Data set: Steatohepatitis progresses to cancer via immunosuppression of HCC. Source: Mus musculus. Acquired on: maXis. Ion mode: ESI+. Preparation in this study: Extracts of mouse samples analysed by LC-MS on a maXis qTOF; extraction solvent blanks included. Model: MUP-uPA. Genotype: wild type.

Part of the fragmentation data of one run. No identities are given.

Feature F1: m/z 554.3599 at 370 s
STRONG [over 20%]: 119.0869, 121.1030, 135.1173, 137.1351, 147.1191, 209.1564, 210.1588, 213.1315, 276.0753, 276.1282, 279.2385, 335.2240, 435.1922, 443.2134, 466.3009, 500.3293, 533.3972, 551.3202, 551.3868, 552.3080, 552.3494, 554.3630.

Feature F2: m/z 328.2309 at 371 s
STRONG [over 20%]: 119.0843, 311.2025, 312.2057, 328.2298. WEAK [up to 20%]: 82.0743, 107.0744, 109.1043, 116.0744, 121.1032, 135.0795, 137.1314, 157.1082, 161.0935, 181.1032, 191.1793, 193.1596, 233.0915, 243.1152, 245.2260, 277.2183, 296.1317, 326.1974.

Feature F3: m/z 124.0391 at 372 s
STRONG [over 20%]: 124.0400. WEAK [up to 20%]: 113.9687.

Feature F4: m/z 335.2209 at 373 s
STRONG [over 20%]: 177.1606, 197.1427, 335.2199. WEAK [up to 20%]: 92.9626, 97.0656, 110.0186, 116.0505, 117.0716, 122.0294, 151.1086, 173.0885, 193.1575, 201.1635, 261.2144, 269.1951, 272.1464, 285.2020, 299.2037, 326.6902, 331.7838, 333.0763, 333.1993.

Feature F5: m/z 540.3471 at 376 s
STRONG [over 20%]: 142.0265, 399.3284. WEAK [up to 20%]: 95.0809, 109.1013, 121.1035, 143.0307, 143.1048, 175.1447, 193.1185, 201.1647, 215.1785, 223.1682, 229.1889, 277.2155, 319.2012, 357.2909, 506.3112, 519.3315, 537.2672, 537.3415, 538.2756, 538.3368.

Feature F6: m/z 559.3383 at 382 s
STRONG [over 20%]: 559.3411. WEAK [up to 20%]: 95.0868, 159.1168, 184.0749, 199.1509, 219.1403, 252.0773, 255.1654, 261.2186, 297.2621, 323.1649, 333.2884, 338.2402, 404.8966, 453.2888, 520.3265, 523.3878, 538.3251, 543.3214, 556.3743, 557.3280, 557.3798.

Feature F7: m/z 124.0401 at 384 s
STRONG [over 20%]: 124.0414. WEAK [up to 20%]: 83.0605, 113.9640, 115.9464.

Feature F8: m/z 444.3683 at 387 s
STRONG [over 20%]: 444.3669. WEAK [up to 20%]: 85.0307, 99.0792, 105.0722, 144.1016, 151.1150, 159.1189, 164.0380, 205.1544, 223.1673, 242.1156, 302.1365, 316.1590, 318.2210, 323.1720, 367.2915, 389.2691, 407.2620, 424.2340, 428.2899, 442.3123, 442.3535.

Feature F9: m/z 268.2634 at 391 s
STRONG [over 20%]: 268.2626. WEAK [up to 20%]: 85.0710, 121.1035, 129.0744, 135.0845, 139.0515, 149.1385, 160.0467, 169.0519, 176.0842, 193.1253, 196.0728, 207.1130, 236.0959, 236.2840, 238.2477, 239.1309, 245.0908, 249.1582, 249.2221, 251.0506, 254.1020.

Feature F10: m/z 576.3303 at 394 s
STRONG [over 20%]: 264.2701, 528.3097, 558.3240, 559.3265, 576.3315. WEAK [up to 20%]: 159.0955, 185.1301, 241.0333, 252.2736, 259.0382, 265.2723, 279.2341, 282.2783, 397.2668, 540.3067, 541.3087, 559.4075, 560.3052, 573.3429, 573.3683, 574.2476, 574.3792.

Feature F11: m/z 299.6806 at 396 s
STRONG [over 20%]: 215.1193, 224.1244, 238.1402, 247.1463, 256.1515, 265.1552, 268.1609. WEAK [up to 20%]: 97.1025, 145.1003, 156.0854, 159.1196, 171.0850, 214.1286, 220.1328, 229.1347, 257.1562, 259.1560, 270.2829, 277.1655, 282.2797, 283.2840, 286.1819.

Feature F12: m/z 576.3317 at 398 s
STRONG [over 20%]: 264.2699, 558.3252, 559.3278. WEAK [up to 20%]: 115.0670, 252.2661, 259.0416, 265.2677, 339.2271, 435.3488, 494.7407, 510.2810, 511.2856, 521.7961, 528.3188, 529.3221, 558.2711, 560.3100, 561.3161, 573.3226, 573.3791, 574.3243, 574.3736.

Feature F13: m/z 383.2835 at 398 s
STRONG [over 20%]: 95.0891, 99.0819, 119.0847, 121.1009, 123.1183, 131.0824, 147.1194, 173.1306, 187.0886, 188.1565, 223.1674, 253.1936, 259.1877, 269.2250, 284.8914, 293.2525, 296.2490, 306.1808, 319.2409, 365.2603, 381.2057, 381.2631.

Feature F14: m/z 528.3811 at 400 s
STRONG [over 20%]: 142.0264. WEAK [up to 20%]: 99.0826, 133.1014, 143.0271, 184.0741, 203.1808, 221.1508, 262.1011, 339.1790, 367.3323, 368.3494, 449.2567, 489.2431, 489.3734, 491.3155, 493.3205, 509.2798, 525.3166, 525.3785, 526.3048, 526.3467, 528.3823.

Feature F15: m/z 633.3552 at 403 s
STRONG [over 20%]: 633.3572. WEAK [up to 20%]: 121.1012, 125.0970, 130.0854, 149.1465, 158.0464, 162.1348, 279.2367, 317.0545, 333.2206, 343.1982, 352.1991, 411.2494, 491.3687, 585.3170, 596.2219, 596.3786, 614.2725, 630.3338, 630.3730, 630.4282, 631.3623.

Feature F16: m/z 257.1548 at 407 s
STRONG [over 20%]: 216.1299, 225.1311, 234.1390, 237.1408. WEAK [up to 20%]: 93.0709, 109.1029, 133.1040, 147.1155, 157.0707, 177.0858, 178.0907, 181.0514, 184.0951, 189.0951, 191.1013, 199.0707, 205.0532, 226.1376, 238.1527, 243.1468, 246.1544, 255.1520.

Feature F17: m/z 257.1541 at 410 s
STRONG [over 20%]: 170.0781, 225.1322, 233.1297, 234.1382, 237.1410, 246.1473. WEAK [up to 20%]: 93.0710, 95.0870, 175.0890, 184.0905, 185.0514, 205.0532, 207.1216, 215.0659, 215.1125, 216.1284, 217.0737, 224.1270, 226.1379, 235.1392, 239.1486, 243.1499.

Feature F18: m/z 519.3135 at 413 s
STRONG [over 20%]: 104.1078, 184.0739, 264.2686, 282.2784, 501.3009, 516.3004, 517.3155, 517.3480. WEAK [up to 20%]: 81.0728, 107.0880, 146.9839, 185.0771, 252.2695, 265.2696, 449.2574, 457.2349, 471.3058, 472.2749, 483.2927, 500.3092, 502.2999, 503.3069.

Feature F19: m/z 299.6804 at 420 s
STRONG [over 20%]: 238.1415, 268.1571, 282.2778. WEAK [up to 20%]: 81.0727, 93.0633, 121.0992, 143.0863, 169.0981, 195.1027, 200.1574, 215.1095, 224.1243, 229.1343, 247.1499, 252.2662, 256.1544, 259.1561, 263.2305, 270.1508, 274.1600, 277.1603, 283.2853.

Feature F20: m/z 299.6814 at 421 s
STRONG [over 20%]: 268.1554, 282.2787. WEAK [up to 20%]: 133.0982, 163.1476, 187.1063, 209.1181, 211.1469, 224.1478, 226.1347, 233.1280, 238.1393, 240.1353, 247.1458, 253.2736, 256.1454, 261.1211, 275.1105, 277.1574, 278.3468, 279.1685, 282.1618, 288.1662.

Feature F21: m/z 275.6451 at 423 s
STRONG [over 20%]: 131.0900, 159.0268, 228.0503, 274.0880. WEAK [up to 20%]: 95.0874, 167.0462, 170.0666, 189.0040, 210.0910, 210.1074, 210.9674, 212.2379, 225.1329, 230.0385, 233.0986, 240.0979, 254.1375, 255.0746, 256.1293, 257.1278, 261.1135, 266.1302.

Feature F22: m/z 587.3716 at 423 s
STRONG [over 20%]: 587.3762. WEAK [up to 20%]: 85.0298, 130.0858, 133.1030, 144.0989, 145.0628, 161.0962, 184.0749, 223.1731, 239.1629, 283.1967, 343.1559, 365.2663, 375.8999, 391.2449, 413.3013, 464.2892, 569.3063, 569.3633, 570.3364, 584.0660, 584.4478.

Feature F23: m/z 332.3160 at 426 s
STRONG [over 20%]: 314.3058, 332.3197. WEAK [up to 20%]: 81.0538, 95.0804, 96.0942, 97.1038, 143.0660, 145.1040, 185.9901, 196.9580, 216.0629, 225.0432, 236.2099, 243.0940, 252.9398, 253.0736, 279.2195, 280.2767, 309.1678, 317.2286, 321.6628, 322.1616.

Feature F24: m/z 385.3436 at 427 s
STRONG [over 20%]: 84.0827, 129.1036, 147.1120, 385.3405. WEAK [up to 20%]: 95.0527, 110.1066, 111.0419, 121.0694, 130.0908, 135.1137, 191.1026, 196.1331, 233.2222, 256.2552, 261.0875, 269.1752, 285.6935, 286.7095, 293.2236, 331.2571, 349.3217, 383.2933.

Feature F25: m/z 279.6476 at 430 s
STRONG [over 20%]: 86.0983, 104.1087, 125.0010, 136.9332, 181.0267, 184.0734, 240.0994. WEAK [up to 20%]: 112.9909, 118.9221, 123.1121, 135.9284, 162.9476, 166.0645, 180.9588, 185.0788, 198.9673, 211.0319, 240.0247, 241.1044, 254.9899, 270.1530, 271.1449.

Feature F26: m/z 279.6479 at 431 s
STRONG [over 20%]: 104.1075, 181.0292, 184.0750, 240.1034, 247.1493, 256.1497. WEAK [up to 20%]: 86.0932, 118.9208, 124.9972, 131.0040, 147.0645, 172.9547, 183.0314, 192.9560, 198.9688, 224.1239, 243.1301, 250.1111, 257.1471, 261.1471, 270.1501.

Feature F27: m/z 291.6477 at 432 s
STRONG [over 20%]: 125.0008, 184.0738, 240.0995. WEAK [up to 20%]: 79.0562, 86.0985, 104.1069, 118.9201, 136.9329, 162.9477, 166.0653, 167.0449, 180.9597, 181.0240, 198.9651, 210.9646, 224.1050, 228.9780, 237.1157, 240.0287, 241.1071, 262.1092, 283.1382.

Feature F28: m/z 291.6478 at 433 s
STRONG [over 20%]: 118.9240, 125.0005, 184.0747, 240.1001. WEAK [up to 20%]: 86.0967, 97.0725, 104.1085, 131.0033, 136.9296, 158.0419, 166.0626, 180.9549, 181.0257, 193.0511, 198.9652, 199.9756, 235.0611, 240.0307, 241.1048, 253.1057, 269.2080, 283.1483.

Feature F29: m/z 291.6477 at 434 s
STRONG [over 20%]: 95.0830, 125.0000, 127.0771, 131.0030, 133.1000, 136.9348, 138.0391, 162.9437, 173.0455, 183.0264, 184.0727, 185.0740, 220.0480, 222.0628, 233.0827, 240.1031, 241.1032, 258.0348, 261.0988, 267.0582, 270.1534, 283.1459.

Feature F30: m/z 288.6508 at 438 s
STRONG [over 20%]: 81.0721, 104.1089, 125.0021, 184.0738, 237.9965, 240.0989, 255.9996, 270.9700, 287.1325. WEAK [up to 20%]: 86.0966, 181.0238, 196.9284, 210.9656, 225.7837, 251.0945, 251.1168, 254.0682, 258.0039, 270.8381, 271.9709, 272.9995, 280.1489.
